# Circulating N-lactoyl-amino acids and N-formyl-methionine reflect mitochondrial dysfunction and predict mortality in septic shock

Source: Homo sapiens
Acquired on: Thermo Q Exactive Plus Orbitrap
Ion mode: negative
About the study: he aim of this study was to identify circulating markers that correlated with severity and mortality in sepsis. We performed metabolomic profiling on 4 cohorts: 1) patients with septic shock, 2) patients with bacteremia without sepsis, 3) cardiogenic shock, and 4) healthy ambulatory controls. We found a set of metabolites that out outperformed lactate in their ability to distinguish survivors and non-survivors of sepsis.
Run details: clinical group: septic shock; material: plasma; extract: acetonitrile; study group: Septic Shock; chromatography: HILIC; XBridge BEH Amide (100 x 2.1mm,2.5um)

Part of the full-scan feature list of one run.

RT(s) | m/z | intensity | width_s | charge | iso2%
308 | 271.067 | 2.3e5 | 10 | - | -
308 | 351.036 | 2.1e5 | 5 | - | -
308 | 559.209 | 2.1e5 | 10 | - | -
308 | 128.005 | 1.7e5 | 13 | - | -
308 | 112.040 | 1.6e5 | 27 | - | -
308 | 92.006 | 1.6e5 | 10 | - | -
308 | 174.041 | 9.1e4 | 21 | - | -
308 | 117.999 | 8.9e4 | 9 | - | -
309 | 115.040 | 9.4e5 | 14 | - | -
309 | 104.035 | 7.2e5 | 12 | - | -
309 | 270.062 | 4.9e5 | 5 | - | -
309 | 261.059 | 4.1e5 | 10 | - | -
309 | 314.093 | 3.8e5 | 5 | - | -
309 | 153.092 | 3.8e5 | 8 | - | -
309 | 127.001 | 3.8e5 | 17 | - | -
309 | 159.077 | 3.3e5 | 7 | - | -
309 | 377.145 | 3.2e5 | 8 | - | -
309 | 135.023 | 3.2e5 | 6 | - | -
309 | 81.035 | 3.2e5 | 12 | - | -
309 | 364.136 | 3.1e5 | 12 | - | -
309 | 135.048 | 2.9e5 | 9 | - | -
309 | 319.115 | 2.9e5 | 6 | - | -
309 | 342.123 | 2.7e5 | 6 | - | -
309 | 237.091 | 2.4e5 | 13 | - | -
309 | 110.045 | 2.3e5 | 12 | - | -
309 | 133.014 | 2.2e5 | 22 | - | -
309 | 104.062 | 1.7e5 | 13 | - | -
309 | 226.057 | 1.6e5 | 10 | - | -
309 | 91.059 | 1.5e5 | 9 | - | -
309 | 348.143 | 1.4e5 | 8 | - | -
309 | 107.042 | 1.4e5 | 10 | - | -
309 | 152.055 | 1.2e5 | 8 | - | -
309 | 246.981 | 1.1e5 | 14 | - | -
309 | 217.136 | 1.1e5 | 12 | - | -
310 | 75.000 | 1.0e6 | 13 | - | -
310 | 99.009 | 1.0e6 | 13 | - | -
310 | 187.080 | 9.5e5 | 13 | - | -
310 | 310.097 | 8.6e5 | 5 | 1 | 25
310 | 166.062 | 8.4e5 | 12 | - | -
310 | 231.082 | 8.1e5 | 12 | - | -
310 | 97.030 | 7.0e5 | 14 | - | -
310 | 148.052 | 6.9e5 | 12 | - | -
310 | 244.094 | 6.2e5 | 13 | - | -
310 | 153.017 | 5.9e5 | 10 | - | -
310 | 112.017 | 5.3e5 | 10 | - | -
310 | 316.116 | 4.7e5 | 6 | - | -
310 | 107.035 | 4.5e5 | 13 | - | -
310 | 219.064 | 4.2e5 | 6 | - | -
310 | 182.057 | 3.7e5 | 6 | - | -
310 | 475.136 | 3.7e5 | 8 | - | -
310 | 117.033 | 2.9e5 | 10 | - | -
310 | 270.092 | 2.8e5 | 13 | - | -
310 | 94.039 | 2.7e5 | 13 | - | -
310 | 120.057 | 2.6e5 | 10 | - | -
310 | 101.028 | 2.5e5 | 12 | - | -
310 | 413.620 | 1.9e5 | 7 | - | -
310 | 445.157 | 1.8e5 | 6 | - | -
310 | 183.061 | 1.8e5 | 10 | - | -
310 | 267.079 | 1.6e5 | 14 | - | -
310 | 202.120 | 1.5e5 | 6 | - | -
310 | 100.991 | 1.4e5 | 9 | - | -
310 | 116.026 | 1.1e5 | 14 | - | -
310 | 961.930 | 1.1e5 | 13 | - | -
310 | 135.045 | 1.0e5 | 45 | - | -
312 | 227.087 | 9.7e5 | 11 | - | -
312 | 117.019 | 9.6e5 | 11 | - | -
312 | 122.045 | 6.7e5 | 12 | - | -
312 | 183.070 | 5.8e5 | 12 | - | -
312 | 76.040 | 5.4e5 | 10 | - | -
312 | 102.046 | 5.0e5 | 9 | - | -
312 | 103.022 | 4.5e5 | 12 | - | -
312 | 77.016 | 3.9e5 | 14 | - | -
312 | 156.027 | 2.9e5 | 12 | - | -
312 | 120.045 | 2.8e5 | 12 | - | -
312 | 321.080 | 2.6e5 | 15 | - | -
312 | 407.096 | 2.5e5 | 12 | - | -
312 | 207.051 | 2.4e5 | 9 | - | -
312 | 381.076 | 1.9e5 | 6 | - | -
312 | 121.033 | 1.8e5 | 9 | - | -
312 | 86.052 | 1.7e5 | 12 | - | -
312 | 101.058 | 1.6e5 | 12 | - | -
312 | 86.001 | 1.6e5 | 7 | - | -
312 | 467.156 | 1.4e5 | 8 | - | -
312 | 217.041 | 1.4e5 | 7 | - | -
312 | 296.100 | 1.3e5 | 5 | - | -
312 | 492.162 | 1.3e5 | 13 | - | -
312 | 74.045 | 1.3e5 | 8 | - | -
312 | 242.071 | 1.3e5 | 6 | - | -
312 | 171.027 | 1.3e5 | 7 | - | -
312 | 110.025 | 1.2e5 | 22 | - | -
312 | 171.041 | 1.2e5 | 6 | - | -
312 | 91.004 | 1.1e5 | 14 | - | -
312 | 144.067 | 1.1e5 | 8 | - | -
313 | 112.985 | 7.2e5 | 5 | - | -
313 | 255.114 | 5.1e5 | 6 | - | -
313 | 253.057 | 4.6e5 | 15 | - | -
313 | 179.136 | 4.6e5 | 11 | - | -
313 | 89.028 | 4.4e5 | 7 | - | -
313 | 553.189 | 3.8e5 | 12 | - | -
313 | 245.139 | 3.8e5 | 5 | - | -
313 | 378.150 | 3.5e5 | 12 | - | -
313 | 89.053 | 3.5e5 | 13 | - | -
313 | 215.138 | 3.3e5 | 16 | - | -
313 | 113.021 | 3.2e5 | 13 | - | -
313 | 88.998 | 3.0e5 | 13 | - | -
313 | 547.169 | 2.9e5 | 12 | - | -
313 | 214.931 | 2.9e5 | 7 | - | -
313 | 193.035 | 2.5e5 | 16 | - | -
313 | 259.077 | 2.4e5 | 14 | - | -
313 | 201.038 | 2.0e5 | 13 | - | -
313 | 162.041 | 1.6e5 | 14 | - | -
313 | 159.030 | 1.5e5 | 15 | - | -
313 | 293.176 | 1.4e5 | 19 | - | -
313 | 118.918 | 1.4e5 | 19 | - | -
313 | 371.126 | 1.3e5 | 16 | - | -
313 | 237.062 | 1.0e5 | 8 | - | -
314 | 321.113 | 5.2e5 | 9 | - | -
314 | 215.068 | 3.5e5 | 6 | - | -
314 | 319.067 | 3.1e5 | 5 | - | -
314 | 111.009 | 2.6e5 | 20 | - | -
315 | 132.067 | 8.8e5 | 5 | - | -
315 | 424.198 | 3.8e5 | 7 | 1 | -
315 | 312.130 | 2.7e5 | 4 | - | -
315 | 217.108 | 1.4e5 | 5 | - | -
315 | 125.036 | 1.3e5 | 5 | - | -
315 | 306.549 | 1.1e5 | 5 | - | -
316 | 275.054 | 7.0e5 | 7 | - | -
316 | 271.006 | 4.1e5 | 5 | - | -
316 | 343.115 | 3.6e5 | 6 | - | -
316 | 267.110 | 3.1e5 | 4 | - | -
316 | 353.009 | 2.7e5 | 5 | - | -
316 | 278.125 | 2.1e5 | 5 | - | -
316 | 256.094 | 1.8e5 | 6 | - | -
316 | 156.012 | 1.7e5 | 32 | - | -
316 | 811.822 | 1.6e5 | 5 | - | -
316 | 307.051 | 1.3e5 | 4 | - | -
316 | 756.179 | 1.2e5 | 7 | - | -
316 | 159.041 | 1.1e5 | 5 | - | -
316 | 84.951 | 1.1e5 | 9 | - | -
316 | 375.141 | 8.8e4 | 6 | - | -
316 | 138.020 | 7.6e4 | 25 | - | -
317 | 145.014 | 8.1e5 | 5 | - | -
317 | 337.095 | 7.0e5 | 7 | 1 | -
317 | 96.021 | 5.6e5 | 5 | - | -
317 | 245.043 | 4.1e5 | 6 | - | -
317 | 189.003 | 3.9e5 | 6 | - | -
317 | 124.015 | 3.6e5 | 6 | - | -
317 | 191.020 | 3.3e5 | 40 | - | -
317 | 112.999 | 3.3e5 | 6 | - | -
317 | 96.960 | 2.4e5 | 5 | - | -
317 | 87.020 | 2.2e5 | 6 | - | -
317 | 258.987 | 2.0e5 | 5 | - | -
317 | 336.099 | 1.9e5 | 8 | - | -
317 | 122.000 | 1.9e5 | 5 | - | -
317 | 117.929 | 1.9e5 | 17 | - | -
317 | 112.052 | 1.4e5 | 35 | - | -
317 | 88.988 | 1.1e5 | 6 | - | -
317 | 94.030 | 7.2e4 | 27 | - | -
317 | 156.005 | 7.1e4 | 6 | - | -
317 | 140.035 | 4.2e4 | 12 | - | -
319 | 329.099 | 5.7e5 | 6 | - | -
319 | 209.067 | 5.6e5 | 6 | - | -
319 | 322.083 | 4.7e5 | 5 | - | -
319 | 134.895 | 4.6e5 | 5 | - | -
319 | 224.980 | 2.8e5 | 5 | - | -
319 | 187.098 | 1.3e5 | 13 | - | -
319 | 168.041 | 8.3e4 | 17 | - | -
319 | 199.170 | 7.8e4 | 26 | - | -
319 | 152.047 | 5.0e4 | 10 | - | -
320 | 112.986 | 4.3e5 | 26 | - | -
320 | 373.005 | 3.1e5 | 4 | - | -
320 | 211.028 | 1.1e5 | 7 | - | -
320 | 247.041 | 9.5e4 | 5 | - | -
320 | 90.010 | 6.5e4 | 13 | - | -
320 | 106.041 | 5.5e4 | 6 | - | -
321 | 101.061 | 8.1e5 | 34 | - | -
321 | 159.077 | 2.2e5 | 4 | - | -
322 | 158.003 | 5.7e5 | 6 | - | -
322 | 157.062 | 1.2e5 | 18 | - | -
322 | 278.929 | 6.2e4 | 7 | - | -
323 | 275.108 | 1.0e6 | 4 | - | -
323 | 137.996 | 9.1e5 | 4 | - | -
323 | 225.062 | 3.9e5 | 5 | - | -
323 | 180.088 | 3.4e5 | 7 | - | -
323 | 553.039 | 3.3e5 | 7 | - | -
323 | 509.049 | 2.9e5 | 6 | 1 | -
323 | 590.995 | 2.1e5 | 7 | - | -
323 | 84.009 | 1.6e5 | 5 | - | -
323 | 448.847 | 8.4e4 | 8 | - | -
323 | 95.986 | 6.2e4 | 6 | - | -
323 | 172.958 | 5.4e4 | 6 | - | -
323 | 93.035 | 4.0e4 | 5 | - | -
325 | 74.024 | 1.0e6 | 8 | - | -
325 | 85.030 | 6.8e5 | 8 | - | -
325 | 375.010 | 1.1e5 | 12 | - | -
325 | 123.009 | 1.1e5 | 24 | - | -
325 | 244.113 | 6.3e4 | 6 | - | -
325 | 266.968 | 5.8e4 | 5 | - | -
326 | 337.054 | 1.0e6 | 6 | 1 | -
326 | 873.824 | 9.6e5 | 6 | - | -
326 | 277.033 | 5.0e5 | 7 | - | -
326 | 168.991 | 3.6e5 | 7 | - | -
326 | 343.074 | 3.0e5 | 7 | - | -
326 | 435.031 | 3.0e5 | 7 | - | -
326 | 200.033 | 2.2e5 | 6 | - | -
326 | 217.012 | 1.9e5 | 7 | - | -
326 | 382.955 | 1.3e5 | 10 | - | -
326 | 283.053 | 8.6e4 | 7 | - | -
326 | 205.052 | 8.0e4 | 5 | - | -
326 | 296.882 | 7.7e4 | 6 | - | -
326 | 97.965 | 6.9e4 | 18 | - | -
326 | 441.051 | 6.7e4 | 7 | - | -
326 | 265.075 | 5.7e4 | 15 | - | -
326 | 267.091 | 5.5e4 | 5 | - | -
326 | 744.776 | 5.2e4 | 6 | - | -
327 | 156.982 | 8.0e5 | 9 | - | -
327 | 191.056 | 5.3e5 | 6 | - | -
327 | 97.977 | 3.3e5 | 6 | - | -
327 | 238.994 | 3.3e5 | 9 | - | -
327 | 492.855 | 2.0e5 | 9 | - | -
327 | 532.925 | 1.6e5 | 6 | - | -
327 | 212.033 | 1.3e5 | 7 | - | -
327 | 139.994 | 1.3e5 | 18 | - | -
327 | 233.007 | 9.8e4 | 9 | - | -
327 | 394.896 | 9.1e4 | 8 | - | -
327 | 592.830 | 6.5e4 | 8 | - | -
328 | 686.811 | 1.0e6 | 8 | 1 | 43
328 | 212.957 | 9.4e5 | 15 | 1 | 18
328 | 335.930 | 7.6e5 | 10 | - | -
328 | 338.929 | 6.7e5 | 9 | 1 | 22
328 | 336.971 | 6.1e5 | 8 | 1 | 13
328 | 452.902 | 5.8e5 | 12 | 1 | 30
328 | 744.853 | 5.6e5 | 6 | 1 | 55
328 | 550.878 | 4.7e5 | 9 | - | -
328 | 132.946 | 4.5e5 | 14 | - | -
328 | 434.948 | 3.7e5 | 7 | - | -
328 | 648.853 | 3.2e5 | 12 | - | -
328 | 240.952 | 2.6e5 | 9 | - | -
328 | 882.765 | 2.4e5 | 7 | - | -
328 | 237.953 | 2.3e5 | 9 | - | -
328 | 190.011 | 2.3e5 | 8 | - | -
328 | 552.896 | 2.3e5 | 7 | - | -
328 | 160.993 | 2.2e5 | 12 | - | -
328 | 307.084 | 2.1e5 | 11 | - | -
328 | 650.852 | 2.1e5 | 7 | - | -
328 | 552.876 | 2.0e5 | 10 | - | -
328 | 438.904 | 1.5e5 | 6 | - | -
328 | 289.033 | 1.4e5 | 6 | - | -
328 | 534.883 | 1.4e5 | 9 | - | -
328 | 435.904 | 1.2e5 | 8 | - | -
328 | 293.919 | 1.1e5 | 12 | - | -
328 | 690.809 | 1.1e5 | 10 | - | -
328 | 296.919 | 1.0e5 | 12 | - | -
328 | 510.885 | 1.0e5 | 9 | - | -
328 | 412.908 | 9.9e4 | 12 | - | -
328 | 844.827 | 9.6e4 | 7 | - | -
328 | 630.902 | 8.2e4 | 5 | - | -
328 | 258.964 | 6.7e4 | 8 | - | -
329 | 588.834 | 7.8e5 | 8 | 1 | 44
329 | 490.857 | 5.8e5 | 14 | - | -
329 | 784.788 | 4.9e5 | 8 | 1 | 48
329 | 436.906 | 4.1e5 | 8 | - | -
329 | 604.865 | 3.8e5 | 8 | - | -
329 | 356.940 | 3.7e5 | 8 | - | -
329 | 454.919 | 3.5e5 | 9 | - | -
329 | 433.906 | 3.3e5 | 8 | - | -
329 | 143.970 | 3.2e5 | 13 | - | -
329 | 606.863 | 2.1e5 | 7 | - | -
329 | 160.968 | 2.0e5 | 15 | - | -
329 | 337.928 | 1.9e5 | 8 | - | -
329 | 842.829 | 1.8e5 | 6 | - | -
329 | 884.764 | 1.6e5 | 6 | - | -
329 | 134.944 | 1.5e5 | 14 | - | -
329 | 531.883 | 1.2e5 | 8 | - | -
329 | 328.900 | 1.1e5 | 13 | - | -
329 | 391.896 | 1.0e5 | 10 | - | -
329 | 980.741 | 9.5e4 | 5 | - | -
329 | 122.960 | 9.1e4 | 10 | - | -
329 | 314.931 | 8.6e4 | 13 | - | -
329 | 644.800 | 7.1e4 | 14 | - | -
329 | 230.043 | 6.1e4 | 6 | - | -
329 | 546.823 | 6.0e4 | 18 | - | -
329 | 113.001 | 5.8e4 | 14 | - | -
329 | 137.036 | 5.3e4 | 14 | - | -
329 | 113.027 | 4.1e4 | 15 | - | -
330 | 256.947 | 2.8e5 | 15 | - | -
330 | 187.109 | 2.7e5 | 7 | - | -
330 | 354.925 | 2.4e5 | 12 | - | -
330 | 171.006 | 7.9e4 | 15 | - | -
330 | 742.777 | 7.5e4 | 13 | - | -
330 | 199.038 | 7.2e4 | 13 | - | -
330 | 230.026 | 7.0e4 | 6 | - | -
330 | 352.729 | 6.7e4 | 8 | - | -
330 | 489.873 | 5.9e4 | 7 | - | -
330 | 123.981 | 5.9e4 | 8 | - | -
330 | 141.955 | 5.8e4 | 16 | - | -
332 | 157.054 | 8.6e5 | 8 | - | -
332 | 339.961 | 7.3e5 | 6 | - | -
332 | 580.935 | 6.3e5 | 6 | - | -
332 | 577.925 | 6.1e5 | 6 | 1 | 44
332 | 678.912 | 2.5e5 | 6 | - | -
332 | 609.961 | 2.3e5 | 5 | - | -
332 | 675.902 | 2.2e5 | 5 | - | -
332 | 116.978 | 2.2e5 | 16 | - | -
332 | 156.976 | 2.2e5 | 10 | - | -
332 | 535.914 | 1.9e5 | 7 | - | -
332 | 538.924 | 1.9e5 | 6 | - | -
332 | 582.934 | 1.9e5 | 6 | - | -
332 | 718.847 | 1.8e5 | 6 | - | -
332 | 513.983 | 1.7e5 | 5 | - | -
332 | 187.014 | 1.4e5 | 6 | - | -
332 | 715.837 | 1.4e5 | 6 | - | -
332 | 370.966 | 1.0e5 | 5 | - | -
333 | 156.926 | 1.0e6 | 12 | - | -
333 | 223.062 | 1.0e6 | 5 | - | -
333 | 342.971 | 7.4e5 | 6 | - | -
333 | 316.031 | 7.2e5 | 5 | - | -
333 | 173.053 | 6.3e5 | 7 | - | -
333 | 511.985 | 5.9e5 | 5 | - | -
333 | 417.018 | 5.4e5 | 5 | - | -
333 | 170.043 | 5.4e5 | 7 | - | -
333 | 172.012 | 5.4e5 | 7 | - | -
333 | 169.002 | 5.3e5 | 7 | - | -
333 | 175.012 | 5.2e5 | 7 | - | -
333 | 410.998 | 5.1e5 | 5 | - | -
333 | 172.002 | 5.0e5 | 7 | - | -
333 | 91.054 | 4.6e5 | 6 | - | -
333 | 191.007 | 4.2e5 | 6 | - | -
333 | 91.022 | 4.1e5 | 6 | - | -
333 | 437.938 | 4.0e5 | 7 | - | -
333 | 187.997 | 4.0e5 | 6 | - | -
333 | 440.948 | 4.0e5 | 7 | - | -
333 | 514.995 | 3.6e5 | 5 | - | -
333 | 91.053 | 3.6e5 | 6 | - | -
333 | 257.055 | 3.6e5 | 5 | - | -
333 | 260.064 | 3.5e5 | 6 | - | -
333 | 202.080 | 3.3e5 | 6 | - | -
333 | 319.041 | 3.1e5 | 5 | - | -
333 | 91.079 | 3.0e5 | 5 | - | -
333 | 508.975 | 2.9e5 | 5 | - | -
333 | 289.003 | 2.9e5 | 5 | - | -
333 | 313.021 | 2.8e5 | 6 | - | -
333 | 144.007 | 2.7e5 | 6 | - | -
333 | 416.006 | 2.5e5 | 5 | - | -
333 | 167.023 | 2.5e5 | 6 | - | -
333 | 147.017 | 2.4e5 | 7 | - | -
333 | 89.038 | 2.3e5 | 5 | - | -
333 | 323.930 | 2.2e5 | 6 | - | -
333 | 244.994 | 2.0e5 | 6 | - | -
333 | 91.054 | 2.0e5 | 6 | - | -
333 | 92.048 | 2.0e5 | 6 | - | -
333 | 241.984 | 1.8e5 | 6 | - | -
333 | 424.917 | 1.7e5 | 7 | - | -
333 | 219.051 | 1.6e5 | 7 | - | -
333 | 442.946 | 1.6e5 | 5 | - | -
333 | 439.936 | 1.5e5 | 5 | - | -
333 | 612.972 | 1.5e5 | 5 | - | -
333 | 222.048 | 1.3e5 | 6 | - | -
333 | 344.969 | 1.2e5 | 6 | - | -
333 | 199.070 | 1.2e5 | 5 | - | -
333 | 341.959 | 1.2e5 | 6 | - | -
333 | 481.928 | 1.1e5 | 5 | - | -
333 | 484.938 | 1.0e5 | 5 | - | -
333 | 582.914 | 1.0e5 | 6 | - | -
333 | 412.996 | 9.6e4 | 5 | - | -
333 | 519.883 | 9.4e4 | 6 | - | -
333 | 158.923 | 9.1e4 | 12 | - | -
333 | 115.984 | 6.4e4 | 16 | - | -
333 | 383.951 | 6.0e4 | 5 | - | -
334 | 219.038 | 8.6e5 | 7 | - | -
334 | 231.058 | 8.5e5 | 6 | - | -
334 | 228.039 | 5.6e5 | 6 | - | -
334 | 130.062 | 4.6e5 | 6 | - | -
334 | 263.095 | 3.6e5 | 5 | - | -
334 | 179.038 | 3.3e5 | 6 | - | -
334 | 170.033 | 3.2e5 | 7 | - | -
334 | 260.084 | 2.9e5 | 5 | - | -
334 | 326.940 | 2.7e5 | 7 | - | -
334 | 224.882 | 1.9e5 | 5 | - | -
334 | 260.076 | 1.6e5 | 5 | - | -
334 | 183.060 | 1.3e5 | 6 | - | -
334 | 270.120 | 1.3e5 | 7 | - | -
334 | 238.093 | 1.3e5 | 15 | - | -
334 | 139.000 | 1.3e5 | 12 | - | -
334 | 210.029 | 1.2e5 | 5 | - | -
334 | 213.039 | 1.1e5 | 5 | - | -
334 | 119.045 | 1.1e5 | 8 | - | -
334 | 211.075 | 9.1e4 | 6 | - | -
334 | 115.051 | 8.7e4 | 13 | - | -
334 | 208.065 | 8.0e4 | 5 | - | -
334 | 537.913 | 7.8e4 | 5 | - | -
334 | 102.020 | 6.1e4 | 9 | - | -
335 | 133.081 | 8.3e5 | 6 | - | -
335 | 277.134 | 8.0e5 | 7 | - | -
335 | 274.124 | 7.4e5 | 7 | - | -
335 | 168.078 | 1.7e5 | 8 | - | -
335 | 171.037 | 8.6e4 | 5 | - | -
335 | 181.060 | 7.3e4 | 7 | - | -
336 | 201.125 | 5.4e5 | 6 | - | -
336 | 833.871 | 4.8e5 | 6 | - | -
